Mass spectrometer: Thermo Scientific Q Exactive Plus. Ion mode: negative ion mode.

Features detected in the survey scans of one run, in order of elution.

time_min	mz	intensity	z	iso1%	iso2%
7.90	289.1663	4.2e5	1	14	-
7.90	197.0824	2.0e5	1	10	-
7.90	311.0780	1.4e5	1	15	-
7.91	209.0460	4.6e5	1	11	-
7.92	231.1243	6.0e5	1	11	-
7.92	656.2984	5.0e5	2	68	-
7.92	447.2073	1.1e5	-	-	-
7.93	487.1983	3.8e5	1	30	5
7.93	567.3158	3.3e5	1	30	-
7.93	406.1989	2.1e5	1	19	-
7.93	550.1941	1.9e5	1	28	6
7.93	317.1149	1.4e5	1	18	-
7.94	197.1187	2.5e5	1	12	-
7.94	305.1514	2.1e5	1	13	-
7.94	487.2378	1.4e5	1	23	-
7.94	447.1781	1.2e5	1	29	-
7.94	543.2667	1.0e5	-	-	-
7.95	279.0913	5.5e5	1	11	4
7.95	828.4701	2.6e5	1	42	13
7.95	304.1044	1.6e5	1	15	-
7.95	90.1642	1.1e5	-	-	-
7.96	144.0457	5.9e5	1	8	-
7.96	485.1720	9.9e4	1	19	-
7.96	494.1977	1.0e5	1	30	-
7.97	287.1505	1.0e6	1	15	2
7.97	467.1928	1.8e5	1	26	-
7.97	565.1208	1.5e5	1	31	-
7.97	343.1074	1.3e5	-	-	-
7.97	421.1876	1.3e5	-	-	-
7.97	317.1975	1.2e5	1	13	-
7.97	350.1463	1.1e5	1	20	13
7.98	825.4589	5.5e5	1	38	12
7.98	128.0636	2.4e5	-	-	-
7.98	842.4745	1.2e5	1	38	-
7.98	128.0612	1.1e5	-	-	-
7.99	1169.5597	3.9e5	1	59	20
7.99	310.1303	2.7e5	1	15	-
7.99	128.1754	1.9e5	-	-	-
7.99	535.1103	1.2e5	1	19	-
7.99	1191.5807	1.1e5	1	60	20
8.00	749.4042	1.7e5	1	33	11
8.00	413.1648	1.2e5	1	23	-
8.00	573.3147	1.1e5	1	26	-
8.01	558.2387	1.7e5	1	29	-
8.02	167.0717	3.6e5	-	-	-
8.03	420.2149	2.4e5	1	23	-
8.03	237.0626	7.3e5	1	3	7
8.03	300.0583	1.4e5	-	-	-
8.05	229.1450	2.1e5	1	13	-
8.05	415.1367	1.0e5	1	22	-
8.06	341.1249	7.6e5	1	16	-
8.06	145.0873	4.4e5	-	-	-
8.06	447.2068	1.2e5	1	30	-
8.07	425.2192	2.0e5	1	25	-
8.07	442.2092	1.7e5	1	22	-
8.07	387.1306	1.7e5	1	17	-
8.07	449.1465	1.2e5	1	26	-
8.08	265.1202	3.7e5	1	13	-
8.09	401.1100	1.1e5	1	21	-
8.10	872.5235	2.4e5	1	34	12
8.10	95.0563	1.0e5	-	-	-
8.12	406.1992	8.6e5	1	21	3
8.12	445.1913	4.9e5	1	24	-
8.12	354.2408	2.6e5	1	20	-
8.12	157.0874	1.7e5	1	8	-
8.12	359.1260	1.3e5	1	23	-
8.12	507.2248	1.0e5	1	37	-
8.13	301.1777	1.0e5	-	-	-
8.13	324.6350	1.0e5	-	-	-
8.14	325.1665	1.0e6	1	18	2
8.14	869.5123	4.2e5	1	41	13
8.14	440.1331	1.4e5	1	20	-
8.14	388.1624	1.1e5	1	22	-
8.15	540.2577	7.4e5	1	27	6
8.15	269.0463	5.2e5	1	15	-
8.15	319.1308	3.0e5	1	17	-
8.17	793.4325	1.4e5	-	-	-
8.19	419.1359	1.2e5	1	23	-
8.20	486.2401	2.0e5	-	-	-
8.21	482.2634	1.3e5	1	27	-
8.22	370.2357	3.1e5	1	19	-
8.22	209.0801	2.6e5	1	10	-
8.22	125.0975	1.2e5	-	-	-
8.22	501.2006	1.1e5	1	29	-
8.24	303.1358	3.1e5	1	17	9
8.24	331.0833	1.3e5	1	19	-
8.24	220.0985	1.1e6	1	13	-
8.24	916.5522	2.2e5	1	41	15
8.26	356.2199	3.3e5	1	15	-
8.26	259.1458	1.1e5	1	15	-
8.27	335.1621	5.0e5	1	21	-
8.28	461.1861	4.6e5	1	23	-
8.28	612.2533	1.2e5	1	25	-
8.28	255.1246	1.0e5	-	-	-
8.29	913.5412	4.2e5	1	45	14
8.29	420.1786	1.5e5	1	19	-
8.29	529.3395	2.3e5	1	30	7
8.31	239.1296	2.1e5	1	15	-
8.31	135.0455	1.1e5	-	-	-
8.32	345.2292	2.1e5	1	20	-
